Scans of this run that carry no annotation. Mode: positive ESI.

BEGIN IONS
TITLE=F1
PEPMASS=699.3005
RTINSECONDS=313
184.0726 154
678.5046 999
END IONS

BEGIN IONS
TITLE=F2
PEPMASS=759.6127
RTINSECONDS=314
184.0727 339
678.5019 359
699.5337 202
700.4323 24
701.5563 999
759.6052 181
END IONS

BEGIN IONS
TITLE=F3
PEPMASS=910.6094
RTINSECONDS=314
184.0729 27
701.5565 83
723.5333 82
724.5388 147
725.5411 999
852.5536 218
END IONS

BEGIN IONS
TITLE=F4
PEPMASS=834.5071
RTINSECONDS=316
219.1740 40
346.1765 16
564.3438 46
632.3292 21
649.5184 332
693.4863 713
782.5074 19
817.5457 50
834.5105 999
END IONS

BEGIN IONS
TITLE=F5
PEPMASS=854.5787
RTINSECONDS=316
184.0729 55
649.5176 477
693.4882 999
834.5131 934
END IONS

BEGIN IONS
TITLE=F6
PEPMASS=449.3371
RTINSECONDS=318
59.0631 999
149.0231 306
279.1581 28
313.1491 30
337.2080 45
337.3387 34
449.3385 234
END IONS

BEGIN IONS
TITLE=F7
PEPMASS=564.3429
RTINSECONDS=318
129.0560 60
131.0827 91
149.0217 277
159.0209 112
159.0791 460
205.0877 73
215.0838 159
219.1775 115
253.1260 62
313.2747 94
337.2046 73
337.2177 67
346.1806 110
449.2904 73
449.3398 999
523.2618 716
523.3052 85
564.3465 115
END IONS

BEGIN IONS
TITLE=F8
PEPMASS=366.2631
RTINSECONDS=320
88.1131 999
149.0237 290
340.3582 419
366.2670 65
END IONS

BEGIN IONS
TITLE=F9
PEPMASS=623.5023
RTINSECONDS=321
225.0679 22
239.0822 23
340.3567 29
415.1799 61
509.1847 27
565.2491 23
621.3459 999
623.5010 166
END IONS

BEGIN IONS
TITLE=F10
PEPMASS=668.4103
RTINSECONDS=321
159.0798 34
253.1228 26
340.3552 24
415.1848 55
509.1873 30
539.2513 23
595.3166 61
621.3462 999
623.3498 226
623.5016 332
651.3781 257
668.4080 45
END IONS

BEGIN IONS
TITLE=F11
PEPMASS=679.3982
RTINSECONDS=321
59.0630 70
119.0858 60
385.2943 31
519.3683 37
533.3484 22
621.3483 46
651.3790 24
653.4415 999
670.4681 360
END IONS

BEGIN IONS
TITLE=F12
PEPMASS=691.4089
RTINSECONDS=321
184.0729 125
185.0770 37
301.1439 69
385.2946 21
413.2660 192
519.3705 32
621.3450 60
653.4415 879
670.4642 335
679.3759 999
END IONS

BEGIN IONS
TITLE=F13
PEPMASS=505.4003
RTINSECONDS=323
59.0627 460
149.0234 117
165.0927 40
175.1177 32
289.1838 45
307.2004 56
352.3525 49
352.3689 46
411.3698 24
429.2356 32
429.3695 999
447.2692 25
447.3475 410
447.3960 28
470.3558 24
478.3870 166
478.4215 52
505.4039 259
END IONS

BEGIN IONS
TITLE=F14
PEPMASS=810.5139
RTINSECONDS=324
184.0730 58
339.2895 63
385.2721 19
599.5024 77
625.5168 792
669.4866 268
788.5392 18
804.5539 468
810.5185 999
END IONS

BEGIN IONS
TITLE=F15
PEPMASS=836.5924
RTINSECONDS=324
184.0725 39
339.2901 99
385.2726 25
625.5187 999
650.5252 26
651.5282 179
669.4882 350
695.4975 30
778.5376 213
804.5464 166
810.5225 796
END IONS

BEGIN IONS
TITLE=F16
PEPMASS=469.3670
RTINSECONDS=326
133.0880 25
149.0232 999
167.0329 135
279.1588 198
284.1781 20
301.1415 220
391.2833 507
413.2693 779
413.3330 24
413.4016 32
END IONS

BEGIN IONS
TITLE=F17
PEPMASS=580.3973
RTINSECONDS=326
123.1198 27
133.0648 258
149.0227 797
167.0314 170
171.0042 25
209.0848 28
279.1539 249
301.1434 368
302.1364 46
302.1706 25
391.2826 802
413.2692 999
413.2984 513
413.3273 44
452.4590 62
469.3439 563
469.3752 128
580.4044 126
END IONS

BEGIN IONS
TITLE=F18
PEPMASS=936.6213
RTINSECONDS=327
184.0726 90
717.4847 42
841.4785 36
878.5676 999
900.5514 128
932.5403 35
936.6214 264
END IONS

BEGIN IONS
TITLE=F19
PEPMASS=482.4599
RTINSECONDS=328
57.0759 32
133.0831 56
203.1274 245
252.2708 256
264.2711 999
264.3054 52
282.2802 108
315.2519 57
410.3918 22
413.3508 65
427.3196 44
434.4242 45
446.4484 136
464.4365 697
464.4568 274
END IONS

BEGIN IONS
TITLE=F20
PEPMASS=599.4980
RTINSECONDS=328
71.0876 29
119.0863 65
163.1118 22
203.1266 39
252.2631 74
264.2705 531
282.2790 94
313.2717 131
313.2887 36
446.4464 43
464.4026 22
464.4384 402
464.4703 79
482.2855 45
482.3244 37
482.3600 22
482.4637 64
599.5029 999
END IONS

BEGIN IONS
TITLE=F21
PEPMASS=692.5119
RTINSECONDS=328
125.0031 13
184.0731 552
203.1300 31
203.1875 12
252.2640 18
264.2692 181
282.2810 35
313.2762 91
343.2599 11
367.2849 15
427.3006 12
446.4361 27
464.4481 153
482.4465 15
482.4664 26
577.5215 29
599.5040 414
692.5193 999
END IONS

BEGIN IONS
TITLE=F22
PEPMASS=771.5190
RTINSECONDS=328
184.0732 439
264.2679 63
313.2746 35
464.4483 77
599.5014 370
692.4033 22
692.5187 999
771.5243 42
END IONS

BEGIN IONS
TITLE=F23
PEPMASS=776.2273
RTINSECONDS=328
184.0730 303
264.2648 61
285.0288 25
299.0624 20
313.2748 41
355.0690 58
371.0999 57
429.0949 46
445.1282 39
464.4461 108
503.1083 40
577.5336 25
599.5033 506
692.5215 999
741.2056 20
771.5161 39
776.2388 148
END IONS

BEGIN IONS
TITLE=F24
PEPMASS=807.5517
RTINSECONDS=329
184.0734 327
185.0764 64
186.0779 37
299.0629 37
310.2742 75
355.0752 58
359.0244 37
371.0974 49
385.2745 339
429.0907 37
464.4374 30
599.5029 255
692.5227 573
771.5005 59
776.2336 103
776.5389 46
792.5256 513
807.5633 999
END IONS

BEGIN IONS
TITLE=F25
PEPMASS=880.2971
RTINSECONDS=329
86.0975 25
124.9993 60
184.0726 999
185.0750 397
186.0769 170
551.3279 21
569.3387 26
675.5375 81
695.5023 140
807.5683 26
854.5759 86
860.5484 72
877.7698 144
END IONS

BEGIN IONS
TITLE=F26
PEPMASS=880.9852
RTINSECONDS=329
125.0001 36
184.0736 999
185.0767 254
186.0776 86
695.5081 30
877.7652 38
END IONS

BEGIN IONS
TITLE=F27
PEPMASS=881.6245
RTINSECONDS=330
125.0001 32
184.0731 999
185.0761 399
186.0775 250
187.0797 31
696.5070 154
878.7677 108
END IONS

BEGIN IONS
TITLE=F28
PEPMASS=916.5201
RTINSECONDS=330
184.0736 245
185.0769 91
186.0780 62
696.5111 28
857.4541 26
881.5814 999
916.5262 165
END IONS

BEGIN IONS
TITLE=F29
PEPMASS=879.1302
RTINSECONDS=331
86.0975 35
124.9998 82
184.0728 999
184.9609 35
185.0749 182
550.3292 27
568.3387 34
569.3412 24
875.7640 35
876.7693 108
END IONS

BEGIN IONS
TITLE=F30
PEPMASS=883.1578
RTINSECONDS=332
184.0732 329
185.0760 76
186.0784 32
697.5198 35
698.5143 216
878.5699 150
879.5742 999
END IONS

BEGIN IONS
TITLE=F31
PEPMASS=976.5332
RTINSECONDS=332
184.0726 14
550.3324 31
648.3019 23
649.5234 12
695.5032 17
697.5169 20
698.5225 111
857.4535 15
878.5692 53
879.5777 101
882.5826 121
883.5770 363
916.5180 55
976.5397 999
END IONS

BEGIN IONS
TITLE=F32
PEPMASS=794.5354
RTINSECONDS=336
184.0739 279
609.5209 46
613.5220 27
730.5381 999
794.5421 153
END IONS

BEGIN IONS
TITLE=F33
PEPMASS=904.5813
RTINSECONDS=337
184.0737 181
327.2889 20
613.5190 454
627.5302 66
832.5745 103
873.5522 55
878.5671 999
890.5737 89
904.5833 842
END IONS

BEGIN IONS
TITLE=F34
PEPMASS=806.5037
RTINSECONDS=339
184.0732 492
185.0763 88
186.0778 32
219.1741 25
220.1782 33
221.1798 25
780.5519 999
END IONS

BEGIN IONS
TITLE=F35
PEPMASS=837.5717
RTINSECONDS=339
131.0858 30
145.1008 25
354.2792 59
355.2824 56
385.2727 78
386.2766 99
509.2855 26
527.2948 33
694.2882 75
695.5004 547
696.5035 999
697.6196 143
698.0270 145
698.2506 70
698.4297 282
698.6313 94
830.5706 35
834.8564 65
END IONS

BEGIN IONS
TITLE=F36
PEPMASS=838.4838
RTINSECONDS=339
354.2796 27
355.2823 34
385.2738 35
386.2771 60
387.2799 29
695.2891 36
695.5019 413
696.5056 906
697.5067 999
698.6149 25
699.0300 28
699.2346 50
699.2578 21
699.6357 32
835.8536 39
END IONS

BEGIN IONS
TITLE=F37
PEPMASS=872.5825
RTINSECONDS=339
184.0730 210
695.4995 86
806.5609 50
854.5716 999
864.5591 106
872.5805 723
END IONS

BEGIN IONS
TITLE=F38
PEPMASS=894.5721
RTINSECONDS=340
184.0738 171
695.5027 385
806.5594 37
836.5237 396
854.5674 805
864.5560 69
872.5818 999
894.5737 469
END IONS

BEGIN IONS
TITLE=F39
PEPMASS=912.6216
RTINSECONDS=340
184.0730 85
695.5040 696
725.5476 40
726.5532 48
727.5587 434
806.5576 25
836.5195 629
854.5707 999
864.5492 63
872.5828 782
894.5742 633
END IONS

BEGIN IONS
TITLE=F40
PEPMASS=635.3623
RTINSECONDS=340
119.0833 30
121.1023 26
133.1050 65
143.0856 29
145.0987 51
147.1163 48
161.0956 39
161.1374 31
173.0992 25
175.1491 45
177.0422 52
187.0470 33
195.0190 30
203.1439 325
219.1752 999
429.2011 36
633.3517 27
635.3643 928
END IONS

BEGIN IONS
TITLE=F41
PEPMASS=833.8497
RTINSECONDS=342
184.0734 114
185.0774 25
577.5190 245
621.4882 999
704.5721 77
756.5549 351
762.5101 760
762.6055 25
END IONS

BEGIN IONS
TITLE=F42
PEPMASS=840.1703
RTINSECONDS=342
184.0739 136
185.0753 39
186.0773 27
577.5204 189
580.5397 86
621.4870 999
649.5128 27
651.5326 28
696.5071 39
697.5105 280
698.5066 243
699.5159 730
704.5757 96
756.5511 392
762.5099 838
762.5993 32
782.5596 82
833.5803 881
END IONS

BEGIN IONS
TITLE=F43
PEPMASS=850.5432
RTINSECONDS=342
184.0734 111
577.5176 63
580.5432 62
621.4863 351
651.5421 21
695.5020 248
696.5173 27
697.5110 245
698.5098 226
699.5169 675
704.5797 33
756.5513 110
762.5098 295
782.5561 82
792.5511 280
833.5754 342
839.5325 77
840.5388 999
END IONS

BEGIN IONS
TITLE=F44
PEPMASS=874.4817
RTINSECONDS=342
184.0744 57
695.5012 47
699.5204 37
717.4855 292
815.4553 123
840.5315 58
850.5640 70
858.5069 999
858.5873 236
874.4723 95
END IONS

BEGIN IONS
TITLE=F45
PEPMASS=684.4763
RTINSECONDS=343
119.0856 453
199.1328 47
215.1259 55
230.1393 30
249.1176 37
283.2640 185
311.2962 32
356.2822 26
399.3023 32
426.3571 97
445.3343 26
482.4232 30
512.4423 38
526.4435 114
533.3818 47
542.4279 65
667.4555 999
667.5202 27
END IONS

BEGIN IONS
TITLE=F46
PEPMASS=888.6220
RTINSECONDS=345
184.0735 187
703.5536 216
750.5608 27
792.5529 999
830.5687 848
END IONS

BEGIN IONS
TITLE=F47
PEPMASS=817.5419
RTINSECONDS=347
179.1069 60
219.1743 281
542.4871 244
628.5356 29
648.5040 20
666.4805 396
688.3931 30
725.5561 999
744.4574 64
817.5461 528
END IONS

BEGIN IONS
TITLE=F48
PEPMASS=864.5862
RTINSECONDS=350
184.0733 72
341.3046 55
385.2734 69
521.5160 21
522.5186 34
627.5355 544
651.5340 175
671.5046 999
679.5572 91
806.5701 302
812.5295 910
846.6251 67
864.5846 570
END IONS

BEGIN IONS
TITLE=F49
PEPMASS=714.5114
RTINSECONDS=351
120.9935 20
184.0723 70
193.0179 169
211.0250 58
289.1859 161
313.2740 29
361.2024 73
379.2148 121
547.4040 460
547.4441 25
564.4258 552
564.5193 49
573.4831 793
599.5048 144
697.4988 28
714.5092 999
END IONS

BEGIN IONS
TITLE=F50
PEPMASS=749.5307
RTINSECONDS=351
184.0738 346
185.0777 31
577.5184 703
601.5247 24
730.5668 999
749.5320 57
END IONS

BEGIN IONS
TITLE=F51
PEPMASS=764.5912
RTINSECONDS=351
184.0736 366
579.5299 25
623.4979 92
706.5381 999
756.5565 464
764.5830 304
END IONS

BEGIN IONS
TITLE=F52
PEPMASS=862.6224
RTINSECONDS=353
184.0744 95
185.0779 24
520.5099 21
673.5190 27
677.5513 613
721.5164 41
844.6131 21
858.5019 28
858.5915 999
END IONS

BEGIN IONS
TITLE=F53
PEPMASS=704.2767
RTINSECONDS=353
184.0733 999
185.0755 165
341.3056 119
577.5198 145
627.5349 972
686.5679 27
END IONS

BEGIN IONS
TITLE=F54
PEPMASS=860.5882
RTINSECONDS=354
184.0735 302
185.0780 34
207.9994 47
359.2577 130
361.2793 32
385.2766 22
388.2640 84
605.4960 88
675.5334 51
711.5884 26
719.4998 103
729.5880 273
744.5497 999
746.5177 799
817.4717 27
END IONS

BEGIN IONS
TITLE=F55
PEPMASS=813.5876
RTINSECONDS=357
184.0731 29
341.3053 60
342.3089 53
627.5346 109
628.5367 999
732.5551 46
END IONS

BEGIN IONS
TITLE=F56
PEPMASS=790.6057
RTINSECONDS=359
184.0734 212
369.3513 246
404.3879 63
603.5328 265
604.5388 53
605.5410 55
635.5033 169
649.5049 106
732.5536 999
776.5218 180
790.5941 299
END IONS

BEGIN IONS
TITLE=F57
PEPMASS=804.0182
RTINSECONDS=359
184.0741 191
369.3541 154
404.3900 39
603.5348 134
604.5310 23
605.5418 71
635.5012 95
649.5153 115
732.5543 999
776.5207 99
790.5753 335
END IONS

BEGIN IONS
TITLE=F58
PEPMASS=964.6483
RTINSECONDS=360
184.0733 162
341.3056 34
627.5339 620
812.5436 241
822.5939 999
906.5987 33
END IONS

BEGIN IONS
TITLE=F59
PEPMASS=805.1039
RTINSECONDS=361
184.0730 47
359.0298 102
429.0912 69
445.1218 87
462.1470 24
603.5347 999
651.5285 27
734.5648 32
775.5516 75
792.5717 160
END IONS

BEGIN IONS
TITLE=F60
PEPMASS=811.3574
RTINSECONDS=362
124.9997 43
184.0735 760
185.0749 49
186.0780 45
478.3266 25
496.3409 46
550.3298 32
623.5016 28
626.5231 21
806.5698 999
END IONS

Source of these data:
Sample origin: Mus musculus
Sample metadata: time: 1 year old; material: retinal tissue; genotype: wild type
Dataset: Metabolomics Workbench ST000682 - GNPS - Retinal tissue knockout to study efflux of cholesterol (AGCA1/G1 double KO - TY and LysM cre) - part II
